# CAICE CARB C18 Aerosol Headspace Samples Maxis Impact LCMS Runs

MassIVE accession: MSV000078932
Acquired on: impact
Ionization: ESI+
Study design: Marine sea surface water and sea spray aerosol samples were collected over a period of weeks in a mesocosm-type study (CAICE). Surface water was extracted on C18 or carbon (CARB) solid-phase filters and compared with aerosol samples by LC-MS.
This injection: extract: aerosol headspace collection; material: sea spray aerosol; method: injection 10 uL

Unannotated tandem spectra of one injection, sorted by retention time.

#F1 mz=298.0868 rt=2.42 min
m/z 99.0877   4%, 119.0327   12%, 136.0622   100%, 137.0646   15%, 147.0995   5%, 163.0479   5%

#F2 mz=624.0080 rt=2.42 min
m/z 540.0066   10%, 558.0155   5%, 622.0290   100%

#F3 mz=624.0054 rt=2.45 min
m/z 477.9892   5%, 540.0064   16%, 558.0165   5%, 622.0284   100%

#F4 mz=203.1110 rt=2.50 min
m/z 118.0512   20%, 119.0613   52%, 131.0637   24%, 133.0755   23%, 145.0037   17%, 156.0702   17%, 157.0771   100%, 158.0811   20%, 185.0719   52%, 185.1050   16%

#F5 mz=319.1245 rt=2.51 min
m/z 98.9769   40%, 119.0767   37%, 120.0618   37%, 121.1078   42%, 147.0899   77%, 154.1185   42%, 206.1071   37%, 216.0860   38%, 231.1153   56%, 261.1293   100%

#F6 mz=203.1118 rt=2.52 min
m/z 119.0594   37%, 119.0875   17%, 131.0723   19%, 132.0676   34%, 156.0685   49%, 157.0761   100%, 158.0872   18%, 159.0869   19%, 173.1092   43%, 185.0697   39%

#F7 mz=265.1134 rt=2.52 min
m/z 131.0647   23%, 133.0766   47%, 159.0967   23%, 163.0736   39%, 203.1093   23%, 217.1340   100%, 217.1806   15%, 218.1369   25%, 245.1312   19%, 247.1119   25%

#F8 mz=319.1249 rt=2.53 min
m/z 141.0235   61%, 175.1298   88%, 185.1120   100%, 189.0490   53%, 213.1070   60%, 231.1181   78%, 250.1259   64%, 259.0886   65%, 261.1337   71%, 277.0861   76%

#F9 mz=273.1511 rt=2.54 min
m/z 99.0797   13%, 111.0789   17%, 132.9597   18%, 133.0765   100%, 145.0765   11%, 146.0818   11%, 173.9643   15%, 191.9717   15%, 211.1255   29%, 255.1480   16%

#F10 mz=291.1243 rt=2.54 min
m/z 145.0763   28%, 146.0822   8%, 203.1197   100%, 204.1221   20%, 231.1129   7%

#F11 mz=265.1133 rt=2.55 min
m/z 133.0749   50%, 145.0080   22%, 163.0719   26%, 179.0676   30%, 186.1131   23%, 199.1250   39%, 203.1109   49%, 217.1348   100%, 232.9784   19%, 247.1120   25%

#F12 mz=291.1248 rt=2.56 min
m/z 145.0766   29%, 146.0824   11%, 203.1196   100%, 204.1216   11%, 231.1151   6%

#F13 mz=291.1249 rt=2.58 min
m/z 145.0764   36%, 146.0818   10%, 203.1195   100%, 204.1213   15%, 213.1426   5%, 231.1111   6%, 255.1472   8%, 273.1597   6%

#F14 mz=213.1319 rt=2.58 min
m/z 114.9496   34%, 120.0792   21%, 122.0959   19%, 130.9623   25%, 131.9488   20%, 132.9586   100%, 142.9557   50%, 149.9611   18%, 171.0930   18%, 197.1044   19%

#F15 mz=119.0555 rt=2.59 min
m/z 63.0846   94%, 92.0458   100%

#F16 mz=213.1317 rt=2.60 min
m/z 114.9472   46%, 120.0819   33%, 132.9574   63%, 133.0761   23%, 142.9529   100%, 149.9614   19%, 150.9681   27%, 183.0928   23%, 195.0882   18%, 197.1056   29%

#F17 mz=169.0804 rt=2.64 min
m/z 93.0665   7%, 94.0444   7%, 103.0583   8%, 108.0579   7%, 109.0640   11%, 110.0681   12%, 114.0126   7%, 123.0799   100%, 124.0835   12%, 143.0238   8%

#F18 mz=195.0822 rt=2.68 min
m/z 78.0210   6%, 110.0716   26%, 121.0416   11%, 123.0438   17%, 136.0499   8%, 138.0662   100%, 139.0688   14%, 142.9953   6%, 150.9656   6%, 163.0368   6%

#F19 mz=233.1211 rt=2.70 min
m/z 131.0611   35%, 132.0687   85%, 145.0788   29%, 158.0824   15%, 159.0933   12%, 173.1060   11%, 187.1246   90%, 188.1266   12%, 215.1195   100%, 216.1212   18%

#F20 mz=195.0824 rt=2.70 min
m/z 105.0708   13%, 110.0704   21%, 114.9532   12%, 123.0415   25%, 138.0656   100%, 139.0704   18%, 140.0712   12%, 140.9599   13%, 157.0582   14%, 159.9775   13%

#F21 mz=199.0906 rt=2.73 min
m/z 97.0639   18%, 98.9742   36%, 123.0801   12%, 129.0473   12%, 140.9591   11%, 157.0753   22%, 169.0751   43%, 170.0836   54%, 173.1043   12%, 185.1097   100%

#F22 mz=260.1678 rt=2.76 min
m/z 98.9734   100%, 116.9849   29%, 132.9578   23%, 133.0734   38%, 158.0189   22%, 159.0937   23%, 171.0924   20%, 183.0887   18%, 197.1033   20%, 243.1507   26%

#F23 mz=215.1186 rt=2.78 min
m/z 114.9473   36%, 131.9523   29%, 132.9591   100%, 133.0736   13%, 139.0726   11%, 142.9548   45%, 150.9709   39%, 157.0822   18%, 209.0412   17%, 213.1425   20%

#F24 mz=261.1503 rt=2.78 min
m/z 98.9742   100%, 110.9523   17%, 116.9826   19%, 131.0590   15%, 133.0746   39%, 140.0083   15%, 162.0415   15%, 177.0114   19%, 200.1190   17%, 205.0951   18%

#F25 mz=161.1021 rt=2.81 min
m/z 67.0547   15%, 104.9984   14%, 120.0663   12%, 131.0618   36%, 132.0675   100%, 133.0697   21%, 133.0879   12%, 142.9216   14%, 145.0142   14%, 145.0772   79%

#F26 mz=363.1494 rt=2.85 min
m/z 154.9953   24%, 158.9039   33%, 182.0122   25%, 224.1491   27%, 230.2820   25%, 245.1087   29%, 245.1691   33%, 273.2072   26%, 305.1639   100%, 306.1639   35%

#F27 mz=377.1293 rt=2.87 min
m/z 138.1010   50%, 156.0676   50%, 183.0250   46%, 190.1141   56%, 192.0990   53%, 219.1116   43%, 231.0792   47%, 241.0143   55%, 319.1360   100%, 320.1447   83%

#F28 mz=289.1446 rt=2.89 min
m/z 133.0752   23%, 145.0779   27%, 146.0838   21%, 147.0884   23%, 191.0639   26%, 203.1168   72%, 203.1528   26%, 227.1525   19%, 243.1491   51%, 245.1679   100%

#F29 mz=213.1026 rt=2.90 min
m/z 114.9469   21%, 131.9475   22%, 132.9585   100%, 142.9538   79%, 143.0616   23%, 149.9655   27%, 150.9679   25%, 155.9756   19%, 157.0708   17%, 199.1253   19%

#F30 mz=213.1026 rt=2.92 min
m/z 114.9474   34%, 116.9360   19%, 131.9487   17%, 132.9589   100%, 142.9539   52%, 150.9670   23%, 157.0711   15%, 183.1005   17%, 199.1200   18%, 211.1161   14%
